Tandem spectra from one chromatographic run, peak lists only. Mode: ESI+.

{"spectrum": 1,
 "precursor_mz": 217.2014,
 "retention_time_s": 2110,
 "productMz": [81.1795, 91.0862, 175.0228],
 "intensity": [100, 97, 42]}

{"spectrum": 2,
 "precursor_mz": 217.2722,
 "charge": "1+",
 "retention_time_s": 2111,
 "productMz": [202.2734],
 "intensity": [100]}

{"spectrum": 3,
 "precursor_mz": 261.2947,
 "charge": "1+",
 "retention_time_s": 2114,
 "productMz": [199.3347, 215.2048, 217.2417, 243.1509],
 "intensity": [24, 48, 33, 100]}

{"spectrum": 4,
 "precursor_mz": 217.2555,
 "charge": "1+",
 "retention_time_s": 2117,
 "productMz": [81.0995, 134.1171, 194.7109],
 "intensity": [54, 100, 93]}

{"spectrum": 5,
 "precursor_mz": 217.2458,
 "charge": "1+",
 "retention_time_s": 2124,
 "productMz": [174.9801],
 "intensity": [100]}

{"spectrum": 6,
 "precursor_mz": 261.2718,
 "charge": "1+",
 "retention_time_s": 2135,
 "productMz": [199.1125, 215.2077, 217.1782],
 "intensity": [4, 100, 28]}

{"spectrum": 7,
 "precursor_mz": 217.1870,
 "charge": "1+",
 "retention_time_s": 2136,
 "productMz": [81.1467, 175.0545],
 "intensity": [100, 67]}

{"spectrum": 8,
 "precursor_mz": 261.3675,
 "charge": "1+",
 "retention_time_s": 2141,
 "productMz": [133.0421, 194.1419, 215.2103, 232.9636, 243.1479],
 "intensity": [4, 8, 18, 100, 30]}

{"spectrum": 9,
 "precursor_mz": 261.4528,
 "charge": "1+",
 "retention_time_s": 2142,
 "productMz": [221.0235, 225.1783, 243.0170, 243.3037],
 "intensity": [100, 29, 7, 21]}

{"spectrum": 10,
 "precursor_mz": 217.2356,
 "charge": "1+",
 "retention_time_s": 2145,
 "productMz": [81.2416, 148.1167],
 "intensity": [100, 98]}

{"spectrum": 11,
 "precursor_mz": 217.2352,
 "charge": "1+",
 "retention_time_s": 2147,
 "productMz": [81.0013, 149.1481, 157.1151, 172.0540, 199.2412],
 "intensity": [77, 100, 11, 36, 33]}

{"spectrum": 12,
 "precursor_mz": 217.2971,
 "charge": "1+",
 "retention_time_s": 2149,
 "productMz": [81.0903, 81.2331, 176.0231],
 "intensity": [38, 16, 100]}

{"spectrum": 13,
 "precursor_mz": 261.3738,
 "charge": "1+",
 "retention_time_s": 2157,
 "productMz": [165.0854, 194.1174, 215.2101, 217.2106, 219.2732, 243.1730, 244.2107],
 "intensity": [28, 38, 43, 32, 58, 100, 52]}

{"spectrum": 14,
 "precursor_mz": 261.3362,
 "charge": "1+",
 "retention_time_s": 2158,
 "productMz": [95.3660, 219.9492, 243.2419],
 "intensity": [41, 4, 100]}

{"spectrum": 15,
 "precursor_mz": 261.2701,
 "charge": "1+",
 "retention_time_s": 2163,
 "productMz": [199.2421, 201.2414, 218.2080, 219.8657, 243.1996],
 "intensity": [43, 47, 11, 32, 100]}

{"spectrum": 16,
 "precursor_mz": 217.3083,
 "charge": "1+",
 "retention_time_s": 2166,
 "productMz": [91.2079, 177.0858],
 "intensity": [55, 100]}

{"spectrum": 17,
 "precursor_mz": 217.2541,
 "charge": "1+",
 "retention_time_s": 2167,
 "productMz": [81.1772, 159.0528, 163.2099, 192.9594],
 "intensity": [42, 57, 100, 57]}

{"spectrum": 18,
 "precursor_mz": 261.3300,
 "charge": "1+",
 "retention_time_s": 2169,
 "productMz": [199.1482, 215.2416, 243.1477],
 "intensity": [100, 63, 45]}

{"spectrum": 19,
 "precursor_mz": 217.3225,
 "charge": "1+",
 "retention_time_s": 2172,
 "productMz": [188.2095],
 "intensity": [100]}

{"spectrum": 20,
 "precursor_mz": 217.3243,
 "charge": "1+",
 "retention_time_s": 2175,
 "productMz": [81.0807],
 "intensity": [100]}

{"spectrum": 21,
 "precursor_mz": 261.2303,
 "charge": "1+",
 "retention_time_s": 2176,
 "productMz": [193.2110],
 "intensity": [100]}

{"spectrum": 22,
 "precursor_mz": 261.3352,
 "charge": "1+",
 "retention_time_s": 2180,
 "productMz": [218.0546, 218.3168, 242.1462],
 "intensity": [100, 3, 14]}

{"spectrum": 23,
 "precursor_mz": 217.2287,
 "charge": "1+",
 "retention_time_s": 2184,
 "productMz": [81.1763],
 "intensity": [100]}

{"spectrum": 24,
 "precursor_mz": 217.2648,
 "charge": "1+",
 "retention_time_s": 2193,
 "productMz": [81.2101, 172.1133],
 "intensity": [100, 26]}

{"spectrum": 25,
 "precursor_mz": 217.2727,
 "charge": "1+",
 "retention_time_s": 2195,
 "productMz": [91.1050, 149.0234, 157.1487],
 "intensity": [7, 100, 58]}

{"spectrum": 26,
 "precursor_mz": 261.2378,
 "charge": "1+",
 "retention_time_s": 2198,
 "productMz": [199.1792, 232.9913, 243.2108],
 "intensity": [100, 33, 74]}

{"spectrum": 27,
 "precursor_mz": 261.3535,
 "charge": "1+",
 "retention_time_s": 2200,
 "productMz": [108.1158, 225.0966],
 "intensity": [31, 100]}

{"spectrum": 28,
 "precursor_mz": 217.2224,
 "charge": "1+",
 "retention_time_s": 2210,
 "productMz": [81.1482],
 "intensity": [100]}

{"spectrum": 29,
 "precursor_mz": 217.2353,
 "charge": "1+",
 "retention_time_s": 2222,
 "productMz": [81.1778],
 "intensity": [100]}

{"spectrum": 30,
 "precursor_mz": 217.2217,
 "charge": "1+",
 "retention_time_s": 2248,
 "productMz": [175.0850, 175.9923],
 "intensity": [100, 57]}

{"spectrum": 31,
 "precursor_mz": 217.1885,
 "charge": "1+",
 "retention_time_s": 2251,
 "productMz": [81.1115, 175.1172],
 "intensity": [40, 100]}

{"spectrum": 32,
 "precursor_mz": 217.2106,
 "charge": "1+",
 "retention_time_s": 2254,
 "productMz": [81.1779, 199.1042],
 "intensity": [100, 5]}

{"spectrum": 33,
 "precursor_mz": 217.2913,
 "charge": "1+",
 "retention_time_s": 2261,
 "productMz": [81.2159],
 "intensity": [100]}

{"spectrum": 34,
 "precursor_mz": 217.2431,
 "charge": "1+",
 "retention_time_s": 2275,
 "productMz": [81.1673],
 "intensity": [100]}

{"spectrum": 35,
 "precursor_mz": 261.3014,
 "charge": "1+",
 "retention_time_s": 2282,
 "productMz": [202.1476],
 "intensity": [100]}

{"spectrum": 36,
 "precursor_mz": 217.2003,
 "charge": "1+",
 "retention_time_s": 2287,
 "productMz": [81.1786, 175.9603],
 "intensity": [100, 68]}

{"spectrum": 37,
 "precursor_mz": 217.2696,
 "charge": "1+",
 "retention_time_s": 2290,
 "productMz": [81.1772],
 "intensity": [100]}

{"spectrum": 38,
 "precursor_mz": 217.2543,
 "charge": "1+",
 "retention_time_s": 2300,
 "productMz": [80.9479, 175.9608],
 "intensity": [6, 100]}

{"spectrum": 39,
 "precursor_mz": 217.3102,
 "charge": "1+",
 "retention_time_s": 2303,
 "productMz": [81.1481, 158.9921],
 "intensity": [100, 81]}

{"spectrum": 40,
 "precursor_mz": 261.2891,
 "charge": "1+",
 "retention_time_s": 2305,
 "productMz": [243.0545],
 "intensity": [100]}

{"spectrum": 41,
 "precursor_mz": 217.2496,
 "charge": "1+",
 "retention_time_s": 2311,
 "productMz": [81.1922, 91.1172],
 "intensity": [85, 100]}

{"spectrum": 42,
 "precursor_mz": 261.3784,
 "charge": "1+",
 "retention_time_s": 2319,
 "productMz": [260.0860],
 "intensity": [100]}

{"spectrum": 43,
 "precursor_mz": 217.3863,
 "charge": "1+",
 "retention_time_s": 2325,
 "productMz": [81.2309],
 "intensity": [100]}

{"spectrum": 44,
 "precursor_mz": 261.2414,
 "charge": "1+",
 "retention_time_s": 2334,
 "productMz": [108.0829, 132.1167, 193.1160, 215.1170, 218.9922, 243.1171],
 "intensity": [6, 30, 20, 35, 19, 100]}

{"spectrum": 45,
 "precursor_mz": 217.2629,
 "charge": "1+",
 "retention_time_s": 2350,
 "productMz": [148.8974, 172.0233, 174.9890, 175.9908],
 "intensity": [8, 100, 12, 16]}

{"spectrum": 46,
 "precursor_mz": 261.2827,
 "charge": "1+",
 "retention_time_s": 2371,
 "productMz": [83.0547, 193.9924],
 "intensity": [60, 100]}

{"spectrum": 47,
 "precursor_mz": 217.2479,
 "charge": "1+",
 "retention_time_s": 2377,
 "productMz": [81.0627],
 "intensity": [100]}

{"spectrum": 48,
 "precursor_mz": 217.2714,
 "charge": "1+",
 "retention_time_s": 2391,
 "productMz": [81.0740],
 "intensity": [100]}

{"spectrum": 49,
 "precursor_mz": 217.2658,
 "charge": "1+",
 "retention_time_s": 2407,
 "productMz": [81.1874, 176.0229],
 "intensity": [100, 30]}

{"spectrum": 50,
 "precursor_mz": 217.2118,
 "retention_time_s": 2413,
 "productMz": [193.0542],
 "intensity": [100]}

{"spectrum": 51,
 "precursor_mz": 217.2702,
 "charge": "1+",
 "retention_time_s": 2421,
 "productMz": [81.1966, 91.1168],
 "intensity": [26, 100]}

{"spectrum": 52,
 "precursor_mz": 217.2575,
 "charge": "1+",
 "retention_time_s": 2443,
 "productMz": [175.9590],
 "intensity": [100]}

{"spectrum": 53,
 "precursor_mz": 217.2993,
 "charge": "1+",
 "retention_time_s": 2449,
 "productMz": [149.0533, 174.1770],
 "intensity": [100, 95]}

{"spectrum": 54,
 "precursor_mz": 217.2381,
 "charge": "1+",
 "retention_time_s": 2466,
 "productMz": [81.2395],
 "intensity": [100]}

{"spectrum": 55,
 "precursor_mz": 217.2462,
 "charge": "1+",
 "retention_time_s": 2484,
 "productMz": [148.1141],
 "intensity": [100]}

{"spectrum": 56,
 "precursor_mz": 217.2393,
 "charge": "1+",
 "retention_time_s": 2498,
 "productMz": [193.0544],
 "intensity": [100]}

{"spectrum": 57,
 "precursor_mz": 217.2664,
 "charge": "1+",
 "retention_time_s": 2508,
 "productMz": [215.9167],
 "intensity": [100]}

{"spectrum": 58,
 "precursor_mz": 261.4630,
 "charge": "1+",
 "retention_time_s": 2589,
 "productMz": [188.2420, 193.1113, 217.0547],
 "intensity": [88, 9, 100]}

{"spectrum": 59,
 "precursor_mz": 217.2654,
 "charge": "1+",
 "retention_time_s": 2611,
 "productMz": [72.2420],
 "intensity": [100]}

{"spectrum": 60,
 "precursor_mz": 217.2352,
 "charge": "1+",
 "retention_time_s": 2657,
 "productMz": [81.1739],
 "intensity": [100]}

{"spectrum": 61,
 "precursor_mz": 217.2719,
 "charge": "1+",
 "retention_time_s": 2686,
 "productMz": [115.9920],
 "intensity": [100]}

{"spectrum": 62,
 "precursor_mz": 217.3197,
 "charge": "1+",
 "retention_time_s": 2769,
 "productMz": [171.0543],
 "intensity": [100]}

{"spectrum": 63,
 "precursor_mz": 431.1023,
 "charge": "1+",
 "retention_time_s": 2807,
 "productMz": [159.0449, 227.0040, 294.9891, 362.9625],
 "intensity": [9, 74, 10, 100]}

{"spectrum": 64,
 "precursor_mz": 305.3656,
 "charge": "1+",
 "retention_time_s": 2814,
 "productMz": [212.1169],
 "intensity": [100]}

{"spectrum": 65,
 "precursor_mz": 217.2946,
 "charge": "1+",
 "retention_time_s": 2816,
 "productMz": [81.1998, 95.3046, 158.5176],
 "intensity": [100, 41, 5]}

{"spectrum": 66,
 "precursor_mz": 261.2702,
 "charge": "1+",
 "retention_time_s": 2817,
 "productMz": [160.1165, 183.1480],
 "intensity": [91, 100]}

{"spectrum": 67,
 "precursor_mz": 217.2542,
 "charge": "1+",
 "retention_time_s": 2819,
 "productMz": [175.9747],
 "intensity": [100]}

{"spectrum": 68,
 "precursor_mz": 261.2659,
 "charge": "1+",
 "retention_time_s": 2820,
 "productMz": [185.2420, 203.0227, 243.1798],
 "intensity": [41, 83, 100]}

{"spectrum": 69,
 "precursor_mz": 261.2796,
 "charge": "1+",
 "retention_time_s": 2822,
 "productMz": [125.9599, 215.0543, 228.2072],
 "intensity": [30, 100, 19]}

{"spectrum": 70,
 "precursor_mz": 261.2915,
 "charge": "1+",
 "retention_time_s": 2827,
 "productMz": [124.9604, 172.9294, 217.0857, 230.9286, 238.0817, 243.2884, 247.0858],
 "intensity": [32, 22, 31, 23, 2, 100, 34]}

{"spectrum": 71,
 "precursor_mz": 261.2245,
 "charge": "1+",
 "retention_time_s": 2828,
 "productMz": [199.1481, 203.0854, 214.1790, 215.1370, 243.2432],
 "intensity": [43, 100, 91, 3, 33]}

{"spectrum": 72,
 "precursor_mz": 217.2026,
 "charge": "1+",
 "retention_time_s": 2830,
 "productMz": [91.0845, 149.0233, 154.1116, 175.0243, 175.2188, 198.2106],
 "intensity": [37, 100, 5, 84, 6, 40]}

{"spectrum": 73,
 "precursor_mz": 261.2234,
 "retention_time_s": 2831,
 "productMz": [187.1171, 201.1793, 215.1122, 243.0857],
 "intensity": [25, 36, 3, 100]}

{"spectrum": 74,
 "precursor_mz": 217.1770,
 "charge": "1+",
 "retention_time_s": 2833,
 "productMz": [148.9916, 175.0612, 186.1155, 189.0850],
 "intensity": [23, 100, 5, 15]}

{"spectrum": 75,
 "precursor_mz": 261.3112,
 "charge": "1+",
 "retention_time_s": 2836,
 "productMz": [147.1785, 175.9297, 199.1793, 219.9603, 243.1796],
 "intensity": [11, 100, 99, 23, 68]}

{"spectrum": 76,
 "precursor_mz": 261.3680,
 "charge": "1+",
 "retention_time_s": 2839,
 "productMz": [125.0543, 175.8353, 189.2419, 201.2111, 214.8986, 215.1616, 217.2420, 233.0487],
 "intensity": [62, 25, 42, 43, 27, 50, 100, 8]}

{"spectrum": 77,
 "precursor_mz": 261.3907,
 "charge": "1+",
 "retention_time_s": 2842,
 "productMz": [165.1446, 173.1482, 176.1796, 200.8666, 215.1796, 218.0540, 220.0087, 243.1482, 250.8981, 256.0542],
 "intensity": [7, 63, 57, 22, 48, 39, 100, 77, 16, 41]}

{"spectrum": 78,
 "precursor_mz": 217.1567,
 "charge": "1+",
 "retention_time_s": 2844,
 "productMz": [134.0439, 151.9919, 172.0548, 175.0290, 175.1784, 176.0225, 193.0416],
 "intensity": [2, 3, 8, 100, 6, 5, 4]}

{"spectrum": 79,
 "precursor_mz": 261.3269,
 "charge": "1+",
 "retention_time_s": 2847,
 "productMz": [171.0857, 193.9925, 199.2410, 215.1783, 219.8360, 225.1481, 243.1768],
 "intensity": [20, 13, 23, 41, 19, 12, 100]}

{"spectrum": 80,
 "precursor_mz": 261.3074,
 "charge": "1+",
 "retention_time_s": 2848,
 "productMz": [108.1467, 176.0852, 187.2109, 192.9576, 194.0533, 197.1351, 203.1785, 220.0426, 243.1839],
 "intensity": [4, 9, 67, 9, 9, 100, 12, 91, 62]}

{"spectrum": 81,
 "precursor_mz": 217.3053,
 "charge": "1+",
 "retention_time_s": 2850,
 "productMz": [108.0863, 159.0855, 175.0728, 175.9616, 177.1371, 194.1170],
 "intensity": [8, 15, 3, 100, 1, 14]}

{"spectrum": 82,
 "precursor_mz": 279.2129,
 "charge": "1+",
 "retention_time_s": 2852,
 "productMz": [137.1170, 149.1460, 171.1152, 194.0421, 201.1310, 205.0531, 219.1689, 223.1764, 233.2418, 234.2418, 237.8528, 261.2734, 273.9612, 276.9297],
 "intensity": [9, 42, 2, 66, 10, 6, 100, 2, 5, 11, 16, 15, 2, 4]}

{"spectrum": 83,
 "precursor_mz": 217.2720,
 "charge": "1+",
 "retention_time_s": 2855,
 "productMz": [149.1794, 153.1793, 175.0403, 176.0337, 188.2105, 193.9911, 198.2402],
 "intensity": [22, 19, 100, 80, 42, 11, 10]}

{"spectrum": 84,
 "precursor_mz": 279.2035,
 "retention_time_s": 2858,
 "productMz": [108.0513, 149.1144, 194.0481, 201.1313, 205.1578, 216.7586, 219.1263, 221.2107, 225.8671, 237.9434, 242.1417, 248.2734, 256.0444, 261.2107],
 "intensity": [2, 48, 27, 25, 14, 6, 100, 2, 6, 16, 5, 2, 4, 2]}

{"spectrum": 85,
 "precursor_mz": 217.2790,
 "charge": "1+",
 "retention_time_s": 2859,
 "productMz": [123.1480, 175.1096, 176.0073, 176.1988, 177.0546, 193.0228, 193.9601],
 "intensity": [20, 32, 100, 16, 40, 29, 10]}

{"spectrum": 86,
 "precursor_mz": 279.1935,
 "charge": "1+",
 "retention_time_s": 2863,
 "productMz": [149.0974, 194.0412, 199.2346, 201.1268, 205.1392, 219.1359, 221.1167, 223.0558, 233.1809, 234.1411, 242.9293, 255.8504, 260.2420, 260.9913],
 "intensity": [51, 32, 7, 27, 20, 100, 3, 4, 11, 6, 4, 4, 5, 12]}

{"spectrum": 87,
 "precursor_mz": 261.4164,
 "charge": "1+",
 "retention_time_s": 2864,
 "productMz": [185.2103, 188.2097, 201.1994, 215.1334, 216.2413, 220.0771, 225.0543, 233.1169, 237.9833, 241.7504, 243.0903, 244.1793],
 "intensity": [11, 6, 32, 78, 12, 22, 8, 16, 33, 11, 100, 19]}

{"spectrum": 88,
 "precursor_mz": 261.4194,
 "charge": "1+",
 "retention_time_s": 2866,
 "productMz": [161.1794, 173.1170, 201.2108, 203.0291, 219.2423, 220.8981, 234.2104, 243.2081],
 "intensity": [21, 32, 45, 22, 13, 23, 11, 100]}

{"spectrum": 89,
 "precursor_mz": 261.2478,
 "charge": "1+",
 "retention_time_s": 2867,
 "productMz": [171.1473, 175.9923, 187.1482, 201.2083, 215.1774, 219.9008, 225.1489, 231.0829, 238.0543, 241.9673, 242.2491, 242.9296, 243.2087],
 "intensity": [9, 7, 33, 3, 46, 38, 56, 3, 32, 10, 22, 21, 100]}

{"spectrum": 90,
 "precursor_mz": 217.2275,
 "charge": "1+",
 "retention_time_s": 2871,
 "productMz": [81.0859, 134.9913, 152.0547, 162.1790, 174.1169, 175.0124, 176.0503, 189.0212, 193.0523, 193.7734, 197.9270, 199.0542],
 "intensity": [3, 2, 3, 4, 9, 100, 20, 1, 9, 6, 2, 10]}

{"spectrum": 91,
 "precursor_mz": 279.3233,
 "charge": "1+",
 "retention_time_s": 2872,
 "productMz": [149.1297, 179.1165, 194.0656, 201.0648, 205.0813, 219.1093, 221.0229, 233.2911, 237.2416, 239.0855, 243.1482, 251.1470, 260.2106, 264.1793],
 "intensity": [18, 3, 4, 15, 18, 100, 4, 3, 3, 8, 8, 2, 7, 3]}

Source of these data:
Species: Chlosyne lacinia
Run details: method: positive mode, ion trap; extract: methanol:water 7:3
Project: C.lacinia e T. diversifolia
MassIVE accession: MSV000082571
